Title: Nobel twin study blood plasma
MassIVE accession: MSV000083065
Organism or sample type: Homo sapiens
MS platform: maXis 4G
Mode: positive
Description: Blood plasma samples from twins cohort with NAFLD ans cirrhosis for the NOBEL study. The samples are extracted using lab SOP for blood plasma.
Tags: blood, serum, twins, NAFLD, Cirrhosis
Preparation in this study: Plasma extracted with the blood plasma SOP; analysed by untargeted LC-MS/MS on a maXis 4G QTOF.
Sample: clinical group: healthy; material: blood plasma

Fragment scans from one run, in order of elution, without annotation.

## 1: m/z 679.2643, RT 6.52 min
679.261,20.1;661.249,36.9;643.236,24.8;544.217,25.2;543.222,29.9;333.102,18.2;329.149,100.0;316.105,23.7;315.135,25.2;311.328,20.8;301.151,23.0;297.116,17.5;273.093,17.5;238.109,20.8;233.095,25.9;213.099,22.6;188.094,18.2;162.053,22.6

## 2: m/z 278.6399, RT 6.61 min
273.005,18.7;270.143,31.9;266.138,28.9;265.138,39.8;232.186,20.5;221.092,22.3;184.076,100.0;179.091,19.3;178.942,18.7;149.135,22.3;149.108,22.3;149.058,18.1;136.930,52.4;133.065,60.8;111.084,34.9;104.106,74.7;98.102,18.7;79.056,24.7

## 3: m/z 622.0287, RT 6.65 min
622.030,100.0;619.342,5.8;564.311,14.5;558.024,5.3;550.330,5.4;540.993,6.0;539.989,5.5;477.996,5.9;455.976,6.7;331.947,9.2;317.182,5.9;309.954,7.8;247.934,5.5;245.935,6.4;243.939,5.9;162.113,6.5;104.107,6.8;82.944,5.2

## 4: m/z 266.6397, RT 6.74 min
242.034,37.8;240.093,47.3;236.978,44.6;210.963,91.9;208.119,56.7;187.027,39.2;184.075,71.6;181.084,17.6;180.958,50.0;162.947,47.3;157.034,40.6;136.932,29.7;133.063,43.2;125.000,66.2;112.991,100.0;107.045,47.3;104.094,35.1;81.074,48.7

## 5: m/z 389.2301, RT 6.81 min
389.233,100.0;387.214,7.6;384.291,4.0;368.132,3.4;366.734,3.6;361.213,3.5;337.241,3.9;331.161,5.3;273.187,3.4;273.106,3.7;231.127,3.9;223.118,4.2;219.102,3.7;203.109,3.5;149.022,5.4;129.072,6.4;119.084,3.2;109.102,4.0

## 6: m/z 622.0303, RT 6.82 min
622.030,100.0;620.179,3.2;558.027,3.9;540.005,10.2;411.331,4.9;361.273,18.8;347.186,6.4;343.189,3.5;332.950,3.8;315.233,3.5;305.185,3.7;290.000,3.5;288.930,3.7;283.951,3.4;245.910,3.3;225.932,6.9;145.106,3.7;130.061,3.5

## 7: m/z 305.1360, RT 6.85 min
305.139,100.0;303.308,7.0;303.199,14.9;303.152,7.0;289.172,7.3;286.103,14.0;261.139,9.8;257.185,14.3;239.087,7.3;201.089,15.6;184.074,5.4;165.016,4.8;130.980,7.3;109.100,15.6;86.059,10.5

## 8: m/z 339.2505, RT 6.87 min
339.252,100.0;337.239,8.1;337.109,17.4;319.226,9.3;299.030,8.9;287.032,8.9;279.208,10.5;277.180,8.5;263.161,7.9;236.178,8.1;219.123,10.3;193.132,8.3;183.118,10.7;173.134,7.3;151.074,8.3;149.060,8.1;99.041,7.5;85.105,7.5

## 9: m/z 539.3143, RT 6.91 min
539.317,14.4;536.281,9.4;484.253,9.1;483.248,40.3;461.253,10.5;359.257,5.7;338.279,10.6;337.274,60.6;308.262,16.4;223.024,5.1;184.073,37.7;178.001,9.0;154.001,7.5;146.982,100.0;131.996,6.3;125.001,4.4;104.106,9.0;86.097,15.7

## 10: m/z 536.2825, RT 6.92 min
536.285,65.6;462.253,19.8;461.249,85.4;313.234,15.3;309.262,32.9;308.257,100.0;298.055,21.2;256.265,22.9;225.021,13.9;223.021,16.6;195.026,26.3;184.072,12.6;178.000,75.0;177.032,33.4;153.999,46.0;145.023,13.9;131.993,25.4;122.028,12.8

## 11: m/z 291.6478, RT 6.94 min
283.141,18.9;266.147,9.9;250.188,16.6;249.188,65.7;240.102,100.0;217.159,10.9;204.113,10.9;192.954,13.5;184.074,63.6;181.024,26.3;180.959,17.1;166.063,14.7;162.946,25.7;151.111,12.6;136.930,9.9;112.991,12.4;104.109,28.8;86.094,12.0

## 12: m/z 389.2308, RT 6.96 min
389.233,100.0;387.223,4.8;358.015,2.4;338.102,2.4;337.196,2.4;336.235,2.6;331.198,3.4;269.969,2.4;268.268,2.5;249.105,4.0;184.146,2.4;167.082,4.0;167.064,3.8;147.091,4.0;145.051,2.6;136.928,2.8;110.108,2.4;82.944,2.3

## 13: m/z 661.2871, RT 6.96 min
661.286,100.0;659.253,14.5;497.193,17.8;479.191,10.6;457.194,16.4;455.182,8.8;341.149,7.5;340.143,8.5;315.128,8.1;314.158,27.0;313.155,71.1;300.142,7.4;255.110,9.5;241.137,14.8;239.116,13.6;239.077,7.9;211.086,10.8;192.953,10.4

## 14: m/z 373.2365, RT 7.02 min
373.235,100.0;371.226,20.1;369.104,11.6;342.082,11.6;322.686,11.6;307.192,11.0;296.745,11.6;267.150,11.0;252.050,11.0;245.115,14.0;211.109,11.0;175.074,11.3;171.114,12.2;151.149,10.8;121.096,10.8;104.105,11.9;97.103,10.2;85.030,17.2

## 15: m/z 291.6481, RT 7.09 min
255.000,35.3;240.101,28.0;240.034,24.3;228.983,30.3;211.054,21.1;210.962,41.3;192.961,51.4;184.077,37.6;180.956,31.2;177.051,25.2;162.949,100.0;136.934,47.7;124.999,30.3;119.084,25.7;118.919,21.6;112.993,50.0;104.107,50.5;81.068,39.0

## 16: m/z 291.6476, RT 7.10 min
267.123,68.7;257.161,43.4;253.202,49.4;240.097,100.0;210.988,42.2;184.074,83.2;181.961,44.6;158.041,60.3;145.104,44.6;139.034,55.4;136.931,49.4;135.081,42.2;128.964,49.4;112.991,43.4;107.086,60.3;104.102,44.6;93.072,44.6;81.070,49.4

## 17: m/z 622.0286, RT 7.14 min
622.029,100.0;583.211,6.7;540.002,20.9;539.785,7.2;515.810,10.5;471.208,6.6;455.989,10.3;329.965,14.1;289.943,9.5;285.954,8.4;267.946,6.9;246.920,9.7;245.938,24.2;244.005,6.4;231.097,7.5;229.922,9.4;201.158,6.6;140.070,7.8

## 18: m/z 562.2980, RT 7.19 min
562.299,82.1;543.221,9.2;488.274,20.8;487.264,50.0;335.281,11.5;334.273,100.0;321.238,17.9;298.055,11.8;235.030,7.8;223.012,12.2;177.998,45.5;177.033,19.5;155.997,10.4;153.999,52.9;151.982,7.1;131.994,19.9;130.051,8.3;122.027,11.2

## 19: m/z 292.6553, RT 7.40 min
266.257,24.4;254.114,54.0;240.101,43.8;237.084,27.3;233.066,27.3;210.968,36.4;188.924,26.7;186.985,26.7;184.072,100.0;167.049,36.9;163.956,23.3;154.946,31.8;149.024,33.0;131.087,22.7;125.002,23.9;112.991,68.2;104.107,64.8;86.095,71.0

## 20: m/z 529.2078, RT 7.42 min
529.213,86.4;522.355,28.5;518.328,19.4;510.293,16.3;485.265,12.0;456.180,13.1;424.188,12.7;387.295,17.2;255.114,29.4;245.087,17.6;239.119,16.3;231.058,20.7;184.073,100.0;162.947,12.7;146.981,15.6;133.105,11.8;127.006,15.8;104.109,42.8

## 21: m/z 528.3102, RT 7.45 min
528.313,100.0;526.268,21.9;525.382,21.9;525.330,23.7;513.334,31.5;510.301,24.7;427.737,22.4;387.284,56.2;345.208,21.5;274.098,21.9;231.217,21.9;216.070,24.7;186.071,21.5;185.073,22.8;184.072,51.6;167.112,21.0;162.948,21.0;83.083,20.1

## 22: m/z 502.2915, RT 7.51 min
502.295,100.0;469.792,9.7;468.938,10.4;460.256,18.2;459.250,47.2;445.266,67.1;442.243,13.9;441.236,17.2;339.287,25.3;321.244,11.2;289.184,12.4;289.119,9.3;195.003,18.4;184.075,18.6;180.959,10.4;158.916,12.0;104.108,18.6;86.097,11.0

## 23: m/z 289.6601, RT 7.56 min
281.161,15.3;278.161,15.0;258.005,29.6;256.021,40.9;244.002,17.7;240.103,100.0;237.992,28.3;196.933,27.0;192.995,12.8;184.074,59.7;153.021,15.5;146.025,13.0;140.987,13.5;124.999,24.3;122.968,13.5;104.107,27.7;95.089,14.2;86.097,31.0

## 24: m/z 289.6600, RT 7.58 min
288.141,13.6;280.771,14.6;274.988,13.8;256.005,58.5;240.098,100.0;228.941,15.4;214.943,16.8;196.929,17.0;184.075,42.0;181.066,13.8;181.028,14.6;162.944,18.3;162.020,13.3;131.000,20.7;124.990,13.8;121.100,16.8;95.087,23.7;85.066,17.8

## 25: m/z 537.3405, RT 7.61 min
537.340,100.0;535.833,1.4;535.323,1.1;534.352,2.6;517.836,0.9;504.360,1.5;497.277,0.9;470.705,1.1;363.293,1.0;289.268,1.1;287.146,0.9;222.157,1.4;200.097,0.9;199.091,1.3;184.073,2.0;144.086,0.8;137.094,1.0;109.099,1.0

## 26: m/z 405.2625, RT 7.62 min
405.262,100.0;403.238,8.8;371.242,8.9;353.274,5.0;320.260,4.9;319.206,5.4;290.204,5.1;289.166,6.2;263.157,5.0;257.151,6.1;235.178,6.6;219.079,4.9;215.142,5.1;201.010,6.1;195.999,6.3;107.049,9.3;81.073,8.4;80.950,10.0

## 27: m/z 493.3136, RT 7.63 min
493.313,100.0;491.224,2.2;478.329,3.1;427.756,1.4;421.225,1.4;417.231,1.2;414.685,1.6;395.342,1.4;258.111,1.5;185.082,1.5;184.075,42.5;171.063,1.4;165.107,1.2;137.133,1.4;127.036,2.3;125.000,4.3;104.107,10.3;83.084,1.3

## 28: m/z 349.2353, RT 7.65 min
349.236,100.0;347.245,8.0;347.199,5.7;329.222,4.3;307.208,3.5;306.153,3.4;297.214,4.2;241.193,3.9;227.137,3.7;227.104,3.3;189.169,5.5;171.111,4.8;169.119,3.5;165.030,3.5;139.039,3.3;134.106,3.6;133.067,3.3;129.065,3.5

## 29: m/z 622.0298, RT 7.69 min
622.027,100.0;560.310,4.1;540.014,16.9;477.983,6.4;435.983,4.0;413.974,5.2;365.214,4.1;358.089,4.3;332.933,3.7;331.959,5.7;308.825,4.2;299.143,4.5;290.926,4.6;269.945,4.6;184.072,4.6;182.969,4.2;165.024,3.7;164.990,3.6

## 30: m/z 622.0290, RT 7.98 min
622.028,100.0;620.424,10.2;620.367,9.6;619.407,10.8;619.304,13.1;619.258,8.3;602.424,6.2;555.799,5.2;540.016,10.5;475.990,8.1;411.971,6.3;331.955,6.0;267.938,5.3;229.921,8.6;206.967,4.7;184.077,13.0;104.107,9.8;86.096,9.4

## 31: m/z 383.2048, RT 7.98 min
383.206,100.0;363.314,6.8;322.121,9.1;291.268,7.4;276.152,10.0;276.046,7.4;267.212,7.2;267.125,8.8;264.266,10.2;253.120,6.7;198.060,9.3;176.895,8.4;173.130,11.9;171.103,8.2;147.117,6.7;147.073,7.0;118.083,8.1;109.106,8.9

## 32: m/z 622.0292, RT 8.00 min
622.029,100.0;620.431,11.6;619.418,8.3;619.313,15.1;561.293,10.5;558.021,8.2;540.002,6.4;455.987,6.1;415.974,6.0;393.966,10.4;351.958,7.2;331.958,6.0;329.954,6.4;299.136,8.4;247.933,11.5;245.940,13.5;232.927,6.1;184.071,16.2

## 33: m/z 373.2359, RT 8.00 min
373.238,100.0;371.261,14.5;353.174,6.4;335.292,12.8;330.050,7.0;314.147,6.6;313.139,7.9;311.135,7.8;307.179,7.6;297.110,7.4;263.177,7.9;249.955,6.4;240.942,7.9;209.016,8.5;203.038,6.2;190.171,6.4;125.094,8.1;111.074,7.8

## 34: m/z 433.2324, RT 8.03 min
433.234,100.0;431.287,14.6;431.213,8.2;419.315,8.9;417.304,18.0;399.289,11.0;381.285,8.3;353.255,8.3;319.270,6.7;313.275,15.5;263.238,11.8;196.066,7.4;195.003,11.7;184.075,7.0;176.993,10.2;175.150,6.5;153.057,8.7;120.967,11.5

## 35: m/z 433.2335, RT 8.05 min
433.237,100.0;431.270,9.9;431.243,7.3;417.299,8.2;359.251,9.9;314.278,9.5;313.273,11.4;273.225,7.1;209.136,7.6;195.006,6.8;187.028,6.4;184.075,9.5;176.979,6.5;175.111,9.5;147.119,8.2;147.081,7.9;138.979,7.1;81.070,7.7

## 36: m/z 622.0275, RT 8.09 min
622.030,100.0;620.398,4.8;620.315,4.4;619.314,6.9;618.380,5.1;558.026,5.5;540.004,12.1;478.987,4.5;477.996,4.4;475.989,8.8;373.239,4.1;321.126,5.1;309.126,5.7;300.143,5.2;255.113,5.3;228.909,4.5;225.932,4.4;184.074,7.5

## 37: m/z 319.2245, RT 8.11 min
319.223,100.0;275.107,10.4;257.253,11.3;250.137,10.4;240.072,12.5;222.095,10.4;207.114,11.9;195.144,10.4;186.983,10.4;185.007,11.0;154.940,13.8;151.039,9.8;135.118,9.8;131.085,10.7;122.071,10.4;119.082,10.7;111.113,10.4;110.073,13.1

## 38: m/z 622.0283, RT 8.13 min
622.027,100.0;620.403,11.6;619.305,9.1;540.004,13.1;477.991,10.6;443.259,8.5;413.979,11.5;341.314,7.0;329.968,6.0;323.245,6.0;319.221,10.0;311.945,6.0;288.928,13.6;283.020,14.2;269.940,7.3;265.008,6.3;212.912,7.7;184.073,15.4

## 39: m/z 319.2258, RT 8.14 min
319.222,100.0;317.247,10.9;317.209,5.7;309.168,7.1;303.130,3.6;299.147,5.6;294.923,4.7;259.155,8.1;251.199,4.6;237.031,4.6;214.922,4.7;210.997,3.9;184.885,4.7;154.132,4.3;146.026,4.3;143.083,5.6;136.927,4.6;88.074,4.1

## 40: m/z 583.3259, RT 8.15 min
581.365,34.7;580.404,33.1;563.207,15.1;558.229,14.0;521.307,13.2;512.317,13.2;429.334,13.4;422.174,17.9;421.270,37.5;382.710,15.4;341.305,38.4;267.269,23.8;253.140,13.7;222.015,13.4;184.072,34.7;157.025,14.0;155.010,100.0;98.985,24.4

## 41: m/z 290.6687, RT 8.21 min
288.759,35.3;256.997,58.8;249.179,48.0;240.098,100.0;184.070,52.9;173.137,43.1;167.045,51.0;159.039,38.2;158.040,43.1;149.063,46.1;145.107,52.0;135.111,52.9;104.105,88.2;93.070,63.7;91.051,36.3;85.099,34.3;83.085,43.1;79.055,68.6

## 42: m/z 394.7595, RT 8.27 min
393.197,21.8;375.300,12.0;365.824,10.5;355.185,12.4;333.279,14.4;300.671,31.1;300.177,33.3;299.674,100.0;296.903,12.2;291.173,77.3;240.093,10.5;184.075,29.4;179.068,11.2;167.046,22.0;155.010,64.8;131.087,14.1;118.922,19.9;109.103,14.8

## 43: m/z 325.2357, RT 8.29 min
325.237,100.0;323.258,13.3;323.142,8.0;315.172,7.2;293.191,12.8;287.189,7.6;281.154,9.0;267.056,7.8;245.188,7.4;199.103,7.6;171.140,8.0;141.099,11.4;135.117,12.6;133.101,15.2;125.094,7.0;121.064,7.8;120.071,8.4;106.076,7.0

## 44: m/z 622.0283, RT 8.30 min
622.030,100.0;619.438,10.4;540.010,21.7;477.976,4.3;416.295,4.6;351.962,5.4;341.308,4.4;332.944,5.8;300.058,4.5;291.237,4.1;283.019,7.4;274.920,4.1;251.039,4.6;247.124,4.3;245.939,9.1;185.948,4.5;184.074,19.6;104.107,9.2

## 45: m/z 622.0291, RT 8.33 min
622.029,100.0;620.432,6.0;619.457,6.7;619.391,7.0;585.418,5.2;540.006,6.0;477.991,6.7;413.977,5.9;405.227,5.3;351.954,10.1;349.968,5.0;349.235,4.8;323.260,12.5;321.235,5.8;291.229,6.4;289.942,5.9;183.119,6.3;165.095,5.0

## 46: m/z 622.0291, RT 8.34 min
622.028,100.0;619.435,7.5;540.002,9.1;477.981,6.3;475.997,9.2;437.211,4.4;413.973,6.9;351.963,5.4;323.271,12.2;321.250,5.5;289.939,9.3;212.909,4.8;186.965,4.8;184.072,11.1;165.093,12.4;159.127,4.6;144.066,4.4;119.091,5.1

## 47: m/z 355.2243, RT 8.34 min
355.225,100.0;353.360,7.5;336.262,11.2;335.259,8.2;317.242,7.8;291.270,7.5;251.203,7.3;235.245,10.3;232.141,8.0;231.130,7.8;227.126,7.3;179.105,9.2;177.134,7.7;165.092,11.0;149.130,8.0;137.133,7.7;131.084,8.8;86.097,14.4

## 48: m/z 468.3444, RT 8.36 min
468.343,21.2;466.330,100.0;465.358,4.8;451.330,7.1;450.335,7.1;449.326,4.8;448.310,10.9;425.297,18.6;392.290,8.2;313.330,11.9;312.326,28.5;295.320,23.9;294.318,80.7;241.195,5.3;179.107,4.9;166.090,7.2;155.009,13.3;142.025,5.2

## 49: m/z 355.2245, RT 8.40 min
355.228,100.0;338.276,6.7;337.279,6.7;331.308,8.5;331.207,6.7;326.206,8.0;297.250,6.3;295.279,12.7;293.135,7.2;283.118,6.7;279.850,9.7;240.186,8.3;230.146,8.3;207.136,7.2;174.130,10.0;120.087,7.3;113.083,9.7;91.054,10.3

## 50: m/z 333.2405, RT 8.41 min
333.242,100.0;331.267,18.9;309.174,4.8;304.267,5.9;303.261,4.8;300.163,4.9;291.172,6.9;271.313,5.3;243.174,5.5;221.074,5.1;218.079,5.3;191.151,7.5;138.969,5.0;131.091,6.3;109.103,4.9;105.071,8.1;99.971,5.9;95.017,5.1

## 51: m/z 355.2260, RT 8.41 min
355.228,100.0;353.217,4.3;316.100,4.5;293.250,4.7;258.138,3.8;224.116,4.8;217.194,4.2;211.153,3.9;201.165,7.6;197.159,4.8;186.139,5.3;149.132,4.3;133.101,10.2;131.087,6.3;122.105,3.6;121.066,3.6;119.084,7.2;117.072,3.7

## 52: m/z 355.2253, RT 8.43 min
355.227,100.0;275.206,9.3;261.186,11.1;257.223,8.3;247.170,7.2;215.178,16.6;205.121,7.1;200.152,5.2;161.137,16.6;158.105,6.3;147.117,5.3;145.103,13.4;135.119,9.3;133.104,9.1;121.106,5.2;109.099,10.3;95.083,8.8;83.087,5.7

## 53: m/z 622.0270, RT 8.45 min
622.031,100.0;619.420,8.3;607.189,4.3;585.425,5.6;540.011,10.0;351.964,6.5;321.244,5.6;292.151,4.6;269.940,5.2;265.942,4.4;257.039,4.6;247.158,5.7;246.916,6.4;229.922,9.1;227.925,4.3;212.917,7.0;184.072,12.7;166.061,5.4

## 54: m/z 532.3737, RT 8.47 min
532.370,100.0;530.360,35.6;529.358,15.5;515.371,18.4;475.312,8.0;474.303,16.5;473.303,89.3;472.286,8.2;471.287,21.7;421.268,10.7;393.244,8.0;385.291,8.3;307.186,12.2;277.221,10.7;277.175,8.5;190.098,8.5;146.984,10.2;104.107,28.2

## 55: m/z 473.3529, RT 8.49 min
473.348,100.0;471.365,3.3;455.353,7.6;437.345,3.5;417.205,3.0;300.143,3.0;264.206,2.6;257.189,3.4;250.159,3.3;249.184,3.9;219.209,4.7;185.132,2.8;175.112,2.7;159.013,2.7;145.103,3.1;109.102,5.2;95.085,7.1;81.066,7.0

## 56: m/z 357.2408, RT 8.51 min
357.241,100.0;355.284,26.8;355.241,13.4;351.179,3.7;323.261,4.0;319.265,8.3;315.098,3.1;309.282,5.5;309.173,3.1;293.248,4.2;244.978,3.7;223.923,3.9;201.082,3.3;190.011,3.2;187.952,4.2;172.998,4.1;162.091,3.1;113.136,3.6

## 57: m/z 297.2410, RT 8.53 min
297.240,100.0;284.180,8.0;280.117,7.8;279.232,11.1;251.220,8.9;191.147,7.8;185.078,9.8;184.075,8.2;180.147,9.3;177.126,6.7;173.061,7.3;150.140,8.9;139.114,13.3;112.083,9.8;107.085,7.5;95.083,7.5;94.878,8.6;83.085,8.0

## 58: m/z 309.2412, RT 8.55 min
307.272,47.9;307.221,62.0;297.151,47.9;279.168,54.9;259.210,60.6;245.919,53.5;240.203,70.4;239.180,47.9;231.865,53.5;221.198,49.3;185.078,60.6;175.115,53.5;174.144,69.0;152.998,100.0;125.003,54.9;109.099,47.9;95.074,49.3;85.093,53.5

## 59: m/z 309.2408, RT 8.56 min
309.241,100.0;307.274,6.3;277.217,8.3;267.099,4.6;262.256,4.6;233.189,6.2;219.178,5.7;213.025,5.3;205.110,6.1;184.994,4.6;183.005,4.7;145.104,5.1;141.068,5.3;121.104,6.8;113.060,5.9;97.102,5.0;85.099,5.3;83.089,6.4

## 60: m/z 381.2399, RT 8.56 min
381.243,100.0;379.248,11.1;363.284,6.9;363.241,5.5;343.267,6.9;325.208,5.3;321.248,5.8;315.262,5.3;306.170,5.6;294.961,6.3;273.259,5.3;264.275,5.5;259.150,5.3;217.157,5.3;187.146,6.3;171.116,6.0;165.089,6.6;95.049,5.6
